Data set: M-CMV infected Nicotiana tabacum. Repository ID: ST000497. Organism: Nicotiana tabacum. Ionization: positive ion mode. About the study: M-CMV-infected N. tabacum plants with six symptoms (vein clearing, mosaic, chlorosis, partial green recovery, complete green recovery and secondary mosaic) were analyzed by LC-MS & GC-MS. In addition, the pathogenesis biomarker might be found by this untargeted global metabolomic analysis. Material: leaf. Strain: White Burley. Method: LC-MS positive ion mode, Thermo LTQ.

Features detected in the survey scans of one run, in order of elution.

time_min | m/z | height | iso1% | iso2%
5.40 | 975.8 | 1.3e4 | - | -
5.40 | 927.9 | 1.2e4 | 68 | -
5.40 | 828.9 | 1.2e4 | - | -
5.41 | 206.2 | 3.4e4 | - | -
5.41 | 853.2 | 2.0e4 | - | -
5.41 | 969.9 | 1.7e4 | - | -
5.41 | 511.4 | 1.7e4 | - | -
5.41 | 421.0 | 1.2e4 | - | -
5.41 | 684.3 | 1.2e4 | - | -
5.41 | 612.4 | 1.1e4 | - | -
5.41 | 576.6 | 5.2e4 | - | -
5.41 | 960.4 | 3.6e4 | - | -
5.41 | 854.2 | 3.5e4 | 51 | -
5.41 | 274.2 | 2.8e4 | - | -
5.41 | 296.2 | 2.7e4 | - | -
5.41 | 231.3 | 2.5e4 | - | -
5.41 | 465.1 | 2.2e4 | - | -
5.41 | 601.0 | 1.7e4 | - | -
5.41 | 717.7 | 1.4e4 | - | -
5.41 | 425.4 | 1.4e4 | - | -
5.41 | 863.8 | 1.4e4 | - | -
5.42 | 300.3 | 6.6e4 | - | -
5.42 | 397.1 | 5.9e4 | 35 | -
5.42 | 322.3 | 4.5e4 | - | -
5.42 | 881.6 | 4.0e4 | - | -
5.42 | 703.3 | 1.3e4 | - | -
5.42 | 479.7 | 5.2e4 | - | -
5.42 | 628.6 | 2.5e4 | - | -
5.42 | 610.3 | 1.7e4 | 63 | -
5.42 | 464.4 | 1.6e4 | - | -
5.42 | 409.3 | 1.6e4 | - | -
5.42 | 640.4 | 1.4e4 | - | -
5.42 | 536.1 | 1.3e4 | - | -
5.42 | 482.0 | 1.3e4 | - | -
5.42 | 299.6 | 1.3e4 | - | -
5.42 | 396.5 | 1.2e4 | - | -
5.43 | 595.3 | 3.9e4 | - | -
5.43 | 631.9 | 2.9e4 | - | -
5.43 | 394.4 | 1.4e4 | - | -
5.43 | 294.6 | 1.4e4 | - | -
5.43 | 970.9 | 1.3e4 | - | -
5.44 | 390.3 | 2.5e4 | - | -
5.44 | 591.4 | 1.6e4 | - | -
5.44 | 594.7 | 1.5e4 | - | -
5.44 | 783.9 | 1.4e4 | - | -
5.44 | 620.7 | 1.4e4 | - | -
5.44 | 740.7 | 1.2e4 | - | -
5.45 | 532.4 | 5.4e4 | - | -
5.45 | 752.3 | 1.2e4 | - | -
5.45 | 538.5 | 2.9e4 | - | -
5.45 | 407.3 | 1.6e4 | - | -
5.45 | 819.9 | 1.4e4 | - | -
5.45 | 605.3 | 1.2e4 | - | -
5.46 | 348.3 | 2.3e4 | - | -
5.46 | 927.6 | 1.6e4 | - | -
5.46 | 353.4 | 1.3e4 | - | -
5.46 | 754.0 | 1.2e4 | - | -
5.47 | 295.7 | 4.3e4 | - | -
5.47 | 332.2 | 3.6e4 | - | -
5.47 | 954.9 | 1.2e4 | - | -
5.48 | 321.4 | 5.5e4 | - | -
5.48 | 338.4 | 1.7e4 | - | -
5.48 | 653.6 | 1.6e4 | - | -
5.48 | 995.6 | 1.4e4 | - | -
5.48 | 978.1 | 1.2e4 | - | -
5.48 | 366.5 | 1.2e4 | - | -
5.48 | 942.7 | 1.1e4 | - | -
5.48 | 634.4 | 6.6e4 | - | -
5.48 | 299.2 | 5.7e4 | - | -
5.48 | 627.4 | 2.0e4 | - | -
5.48 | 776.6 | 1.9e4 | - | -
5.48 | 628.1 | 1.8e4 | - | -
5.48 | 215.2 | 1.5e4 | - | -
5.48 | 729.8 | 1.4e4 | - | -
5.48 | 817.8 | 1.2e4 | - | -
5.49 | 629.2 | 4.5e4 | - | -
5.49 | 560.6 | 3.9e4 | - | -
5.49 | 578.5 | 3.0e4 | - | -
5.49 | 601.6 | 2.7e4 | - | -
5.49 | 233.3 | 1.9e4 | - | -
5.49 | 314.2 | 1.8e4 | - | -
5.49 | 406.2 | 1.7e4 | - | -
5.49 | 389.4 | 1.5e4 | - | -
5.49 | 420.5 | 1.3e4 | - | -
5.49 | 581.2 | 1.2e4 | - | -
5.50 | 615.7 | 3.3e4 | 42 | -
5.50 | 685.4 | 1.3e4 | - | -
5.50 | 654.8 | 1.2e4 | - | -
5.50 | 237.2 | 1.2e4 | - | -
5.50 | 793.8 | 6.4e4 | - | -
5.50 | 867.1 | 2.3e4 | - | -
5.50 | 863.7 | 1.9e4 | 75 | -
5.50 | 679.6 | 1.5e4 | - | -
5.50 | 845.6 | 1.4e4 | - | -
5.50 | 810.6 | 1.3e4 | - | -
5.50 | 792.8 | 1.3e4 | - | -
5.50 | 619.1 | 1.2e4 | - | -
5.50 | 717.2 | 1.2e4 | - | -
5.50 | 431.2 | 1.2e4 | - | -
5.50 | 926.3 | 1.1e4 | - | -
5.50 | 884.0 | 1.1e4 | - | -
5.51 | 905.9 | 3.8e4 | - | -
5.51 | 520.5 | 3.1e4 | 32 | -
5.51 | 847.9 | 2.6e4 | - | -
5.51 | 868.4 | 2.4e4 | - | -
5.51 | 902.8 | 2.2e4 | - | -
5.51 | 766.5 | 2.0e4 | - | -
5.51 | 776.0 | 1.9e4 | - | -
5.51 | 745.8 | 1.9e4 | - | -
5.51 | 777.1 | 1.9e4 | 52 | -
5.51 | 542.5 | 1.8e4 | - | -
5.51 | 639.7 | 1.5e4 | - | -
5.51 | 854.3 | 1.5e4 | - | -
5.51 | 959.4 | 1.5e4 | - | -
5.51 | 343.3 | 1.3e4 | - | -
5.51 | 975.7 | 1.2e4 | - | -
5.51 | 768.7 | 1.2e4 | - | -
5.52 | 641.8 | 3.2e4 | - | -
5.52 | 555.1 | 2.9e4 | - | -
5.52 | 655.5 | 2.5e4 | - | -
5.52 | 580.3 | 2.3e4 | - | -
5.52 | 556.1 | 2.3e4 | - | -
5.52 | 728.5 | 2.0e4 | - | -
5.52 | 652.5 | 1.7e4 | - | -
5.52 | 684.1 | 1.6e4 | - | -
5.52 | 361.5 | 1.4e4 | - | -
5.52 | 659.6 | 1.4e4 | - | -
5.52 | 386.5 | 1.2e4 | - | -
5.52 | 384.4 | 4.5e4 | - | -
5.52 | 859.7 | 2.2e4 | - | -
5.52 | 327.5 | 1.8e4 | - | -
5.52 | 683.7 | 1.4e4 | - | -
5.52 | 928.8 | 1.1e4 | - | -
5.53 | 907.1 | 5.0e4 | - | -
5.53 | 328.3 | 2.2e4 | - | -
5.53 | 858.5 | 1.9e4 | - | -
5.53 | 891.0 | 1.2e4 | 81 | -
5.54 | 848.7 | 4.3e4 | - | -
5.54 | 370.2 | 4.0e4 | - | -
5.54 | 723.7 | 3.5e4 | 42 | -
5.54 | 958.3 | 3.1e4 | 62 | -
5.54 | 326.4 | 2.9e4 | - | -
5.54 | 850.7 | 2.7e4 | - | -
5.54 | 375.4 | 2.3e4 | - | -
5.54 | 815.8 | 1.9e4 | 63 | -
5.54 | 862.8 | 1.9e4 | - | -
5.54 | 823.7 | 1.8e4 | - | -
5.54 | 900.6 | 1.5e4 | - | -
5.54 | 228.3 | 1.4e4 | - | -
5.54 | 925.7 | 1.4e4 | - | -
5.54 | 691.8 | 1.4e4 | 60 | -
5.54 | 294.4 | 1.3e4 | - | -
5.54 | 463.5 | 1.3e4 | - | -
5.54 | 677.8 | 1.3e4 | - | -
5.54 | 765.5 | 1.2e4 | - | -
5.54 | 756.6 | 1.2e4 | - | -
5.54 | 877.8 | 3.0e4 | 59 | -
5.54 | 343.5 | 1.6e4 | - | -
5.54 | 376.4 | 1.5e4 | - | -
5.54 | 901.6 | 1.4e4 | - | -
5.54 | 458.5 | 1.2e4 | - | -
5.55 | 105.1 | 2.1e4 | - | -
5.55 | 686.6 | 1.5e4 | - | -
5.55 | 883.6 | 1.4e4 | - | -
5.55 | 192.9 | 1.4e4 | - | -
5.55 | 999.6 | 1.4e4 | - | -
5.55 | 739.8 | 1.4e4 | - | -
5.55 | 423.3 | 1.2e4 | - | -
5.56 | 958.0 | 2.4e4 | - | -
5.56 | 352.4 | 2.0e4 | - | -
5.56 | 609.5 | 1.4e4 | - | -
5.56 | 685.8 | 1.3e4 | - | -
5.56 | 362.3 | 1.2e4 | - | -
5.57 | 905.6 | 2.6e4 | - | -
5.57 | 703.7 | 2.3e4 | - | -
5.57 | 344.4 | 1.2e4 | - | -
5.57 | 815.2 | 1.1e4 | - | -
5.57 | 906.5 | 3.9e4 | - | -
5.57 | 738.7 | 2.4e4 | - | -
5.57 | 385.6 | 1.9e4 | - | -
5.57 | 370.6 | 1.6e4 | - | -
5.57 | 631.8 | 1.3e4 | - | -
5.58 | 325.4 | 6.5e4 | - | -
5.58 | 320.2 | 4.8e4 | - | -
5.58 | 716.4 | 4.8e4 | - | -
5.58 | 443.9 | 1.3e4 | - | -
5.58 | 718.6 | 1.3e4 | - | -
5.59 | 955.8 | 1.8e4 | - | -
5.59 | 422.1 | 1.6e4 | - | -
5.59 | 919.7 | 1.6e4 | - | -
5.59 | 616.7 | 1.2e4 | - | -
5.59 | 802.7 | 1.2e4 | 74 | -
5.60 | 493.8 | 2.1e4 | - | -
5.60 | 419.5 | 1.5e4 | - | -
5.60 | 261.3 | 1.3e4 | - | -
5.60 | 996.9 | 1.2e4 | - | -
5.60 | 759.3 | 6.8e4 | - | -
5.60 | 760.3 | 5.8e4 | - | -
5.60 | 717.6 | 3.0e4 | - | -
5.60 | 762.4 | 1.8e4 | 76 | -
5.60 | 315.3 | 1.7e4 | - | -
5.60 | 846.7 | 1.6e4 | - | -
5.61 | 337.4 | 5.2e4 | - | -
5.62 | 820.9 | 6.0e4 | 52 | 28
5.62 | 880.5 | 5.2e4 | - | -
5.62 | 627.9 | 4.0e4 | - | -
5.62 | 629.0 | 3.8e4 | - | -
5.62 | 291.2 | 3.7e4 | - | -
5.62 | 313.3 | 2.7e4 | - | -
5.62 | 852.9 | 2.5e4 | - | -
5.62 | 867.9 | 2.1e4 | 84 | -
5.62 | 327.2 | 2.0e4 | - | -
5.62 | 991.7 | 2.0e4 | - | -
5.62 | 499.0 | 1.9e4 | - | -
5.62 | 890.7 | 1.7e4 | - | -
5.62 | 861.9 | 1.6e4 | - | -
5.62 | 928.7 | 1.4e4 | - | -
5.62 | 813.8 | 1.3e4 | - | -
5.62 | 395.4 | 1.3e4 | 37 | -
5.62 | 463.5 | 1.2e4 | - | -
5.62 | 308.1 | 5.9e4 | - | -
5.62 | 798.5 | 4.3e4 | - | -
5.62 | 961.5 | 3.1e4 | 55 | -
5.62 | 912.8 | 2.4e4 | - | -
5.62 | 518.5 | 2.4e4 | - | -
5.62 | 787.7 | 2.0e4 | - | -
5.62 | 788.7 | 1.8e4 | - | -
5.62 | 468.5 | 1.6e4 | - | -
5.62 | 469.5 | 1.2e4 | - | -
5.62 | 943.9 | 1.1e4 | - | -
5.62 | 767.1 | 1.1e4 | - | -
5.62 | 668.9 | 1.1e4 | - | -
5.63 | 292.3 | 6.0e4 | 26 | -
5.63 | 380.3 | 3.8e4 | - | -
5.63 | 372.4 | 3.5e4 | - | -
5.63 | 336.4 | 2.9e4 | - | -
5.63 | 377.5 | 2.8e4 | 37 | -
5.63 | 341.4 | 2.6e4 | - | -
5.63 | 424.4 | 2.6e4 | - | -
5.63 | 335.5 | 1.9e4 | - | -
5.63 | 373.4 | 1.8e4 | - | -
5.63 | 429.5 | 1.6e4 | - | -
5.63 | 929.8 | 1.5e4 | - | -
5.63 | 825.7 | 1.2e4 | - | -
5.64 | 888.8 | 5.9e4 | 45 | -
5.64 | 330.3 | 2.7e4 | - | -
5.64 | 297.3 | 1.9e4 | - | -
5.64 | 792.6 | 1.4e4 | - | -
5.64 | 917.9 | 1.3e4 | 51 | -
5.65 | 346.2 | 4.7e4 | 36 | -
5.65 | 875.8 | 3.9e4 | - | -
5.65 | 903.1 | 2.6e4 | - | -
5.65 | 351.4 | 2.3e4 | - | -
5.65 | 200.3 | 2.0e4 | - | -
5.65 | 726.8 | 1.5e4 | 56 | -
5.65 | 430.6 | 1.4e4 | - | -
5.65 | 270.4 | 5.1e4 | - | -
5.65 | 443.4 | 3.6e4 | - | -
5.65 | 350.3 | 2.8e4 | - | -
5.65 | 905.5 | 2.5e4 | - | -
5.65 | 371.8 | 2.2e4 | - | -
5.65 | 394.4 | 1.4e4 | - | -
5.65 | 884.1 | 1.4e4 | - | -
5.65 | 921.7 | 1.4e4 | - | -
5.66 | 427.4 | 2.9e4 | 43 | -
5.66 | 999.7 | 1.8e4 | - | -
5.66 | 355.4 | 1.8e4 | - | -
5.66 | 933.9 | 1.6e4 | - | -
5.66 | 357.5 | 1.6e4 | - | -
5.67 | 295.1 | 3.4e4 | - | -
5.67 | 854.4 | 2.1e4 | - | -
5.67 | 857.8 | 1.3e4 | 70 | -
5.67 | 980.7 | 1.2e4 | - | -
5.68 | 929.0 | 2.1e4 | - | -
5.68 | 837.9 | 1.2e4 | - | -
5.68 | 914.7 | 1.2e4 | - | -
5.68 | 668.4 | 1.8e4 | - | -
5.68 | 976.6 | 1.3e4 | - | -
5.70 | 271.4 | 6.2e4 | - | -
5.70 | 881.3 | 5.0e4 | - | -
5.70 | 903.9 | 4.5e4 | - | -
5.70 | 766.0 | 2.3e4 | - | -
5.70 | 744.5 | 2.1e4 | - | -
5.70 | 882.7 | 2.1e4 | 70 | -
5.70 | 999.4 | 1.7e4 | - | -
5.70 | 902.7 | 1.6e4 | - | -
5.70 | 897.7 | 1.5e4 | - | -
5.70 | 803.9 | 1.4e4 | - | -
5.70 | 899.9 | 1.3e4 | - | -
5.70 | 233.4 | 1.3e4 | - | -
5.70 | 795.8 | 1.2e4 | - | -
5.70 | 773.9 | 1.2e4 | - | -
5.71 | 832.2 | 4.3e4 | - | -
5.71 | 300.4 | 3.6e4 | - | -
5.71 | 946.2 | 2.0e4 | - | -
5.71 | 381.5 | 1.8e4 | - | -
5.71 | 992.0 | 1.5e4 | - | -
5.71 | 855.7 | 1.3e4 | - | -
5.71 | 789.8 | 1.2e4 | - | -
5.71 | 951.9 | 4.9e4 | 67 | -
5.71 | 893.1 | 4.2e4 | - | -
5.71 | 322.6 | 2.0e4 | - | -
5.71 | 630.2 | 1.4e4 | - | -
5.71 | 676.9 | 1.3e4 | - | -
5.71 | 341.3 | 1.3e4 | - | -
5.72 | 829.8 | 4.3e4 | - | -
5.72 | 915.8 | 3.8e4 | 62 | -
5.72 | 825.8 | 3.1e4 | - | -
5.72 | 654.7 | 2.7e4 | 50 | -
5.72 | 835.2 | 2.7e4 | - | -
5.72 | 806.8 | 2.4e4 | 61 | -
5.72 | 601.5 | 2.3e4 | - | -
5.72 | 793.8 | 1.7e4 | - | -
5.72 | 768.5 | 1.3e4 | 61 | -
5.73 | 305.4 | 4.7e4 | - | -
5.73 | 278.4 | 3.9e4 | - | -
5.73 | 833.3 | 3.7e4 | 69 | -
5.73 | 307.3 | 3.4e4 | - | -
5.73 | 311.4 | 3.1e4 | - | -
5.73 | 703.7 | 3.0e4 | - | -
5.73 | 289.3 | 2.5e4 | - | -
5.73 | 754.6 | 2.2e4 | - | -
5.73 | 294.7 | 1.8e4 | - | -
5.73 | 290.2 | 1.3e4 | - | -
5.73 | 949.7 | 1.1e4 | - | -
5.73 | 880.4 | 6.1e4 | - | -
5.73 | 904.3 | 4.5e4 | - | -
5.73 | 568.1 | 3.2e4 | - | -
5.73 | 911.7 | 3.0e4 | - | -
5.73 | 835.5 | 2.5e4 | - | -
5.73 | 569.0 | 2.4e4 | - | -
5.73 | 688.3 | 2.2e4 | 36 | 28
5.73 | 953.8 | 1.7e4 | - | -
5.73 | 860.8 | 1.5e4 | - | -
5.73 | 838.5 | 1.5e4 | - | -
5.73 | 158.3 | 1.5e4 | - | -
5.73 | 930.0 | 1.4e4 | - | -
5.73 | 884.5 | 1.2e4 | - | -
5.73 | 823.7 | 1.2e4 | - | -
5.74 | 828.8 | 1.8e4 | - | -
5.74 | 836.2 | 1.4e4 | - | -
5.74 | 447.5 | 1.3e4 | - | -
5.75 | 975.6 | 2.8e4 | - | -
5.75 | 448.2 | 1.9e4 | - | -
5.75 | 619.7 | 1.3e4 | - | -
5.75 | 194.2 | 1.3e4 | - | -
5.75 | 324.2 | 1.2e4 | - | -
5.75 | 820.3 | 1.2e4 | - | -
5.75 | 767.3 | 1.1e4 | - | -
5.76 | 755.5 | 1.3e4 | - | -
5.76 | 286.5 | 1.2e4 | - | -
5.76 | 282.4 | 5.4e4 | - | -
5.76 | 347.6 | 4.5e4 | - | -
5.76 | 826.2 | 3.2e4 | - | -
5.76 | 613.7 | 2.2e4 | - | -
5.76 | 283.4 | 2.0e4 | - | -
5.76 | 388.2 | 1.2e4 | - | -
5.76 | 640.1 | 1.1e4 | - | -
5.77 | 421.2 | 3.8e4 | 26 | -
5.77 | 331.3 | 3.8e4 | - | -
5.77 | 882.0 | 2.0e4 | - | -
5.77 | 634.5 | 1.9e4 | - | -
5.77 | 913.9 | 1.7e4 | - | -
5.77 | 667.8 | 1.4e4 | 65 | -
5.77 | 455.6 | 1.2e4 | - | -
5.77 | 974.0 | 1.1e4 | - | -
5.78 | 771.9 | 4.5e4 | - | -
5.78 | 948.8 | 2.9e4 | 71 | -
5.78 | 999.1 | 2.0e4 | - | -
5.78 | 612.6 | 1.6e4 | - | -
5.78 | 614.4 | 3.5e4 | 54 | -
5.79 | 400.3 | 2.7e4 | - | -
5.79 | 980.0 | 1.9e4 | 99 | -
5.79 | 118.3 | 1.7e4 | - | -
5.79 | 750.9 | 1.4e4 | 53 | -
5.79 | 325.3 | 1.3e4 | - | -
5.79 | 602.5 | 1.3e4 | - | -
5.79 | 749.7 | 1.1e4 | - | -
5.79 | 959.0 | 1.1e4 | - | -
5.80 | 668.2 | 1.7e4 | 56 | -
5.80 | 374.3 | 1.1e4 | - | -
5.81 | 931.8 | 2.7e4 | - | -
5.81 | 972.6 | 1.5e4 | - | -
5.81 | 885.2 | 3.6e4 | - | -
5.81 | 878.9 | 3.1e4 | - | -
5.81 | 796.5 | 2.8e4 | 74 | -
5.81 | 766.4 | 2.8e4 | - | -
5.81 | 996.4 | 2.4e4 | 82 | -
5.81 | 836.6 | 2.4e4 | - | -
5.81 | 629.8 | 2.1e4 | - | -
5.81 | 999.6 | 1.9e4 | - | -
5.81 | 868.2 | 1.7e4 | - | -
5.81 | 640.5 | 1.7e4 | - | -
5.81 | 325.5 | 1.4e4 | - | -
5.81 | 593.6 | 1.3e4 | - | -
5.81 | 939.0 | 1.3e4 | - | -
5.81 | 127.1 | 1.2e4 | - | -
5.82 | 904.7 | 5.7e4 | - | -
5.82 | 826.6 | 3.5e4 | 62 | -
5.82 | 624.5 | 2.8e4 | 60 | -
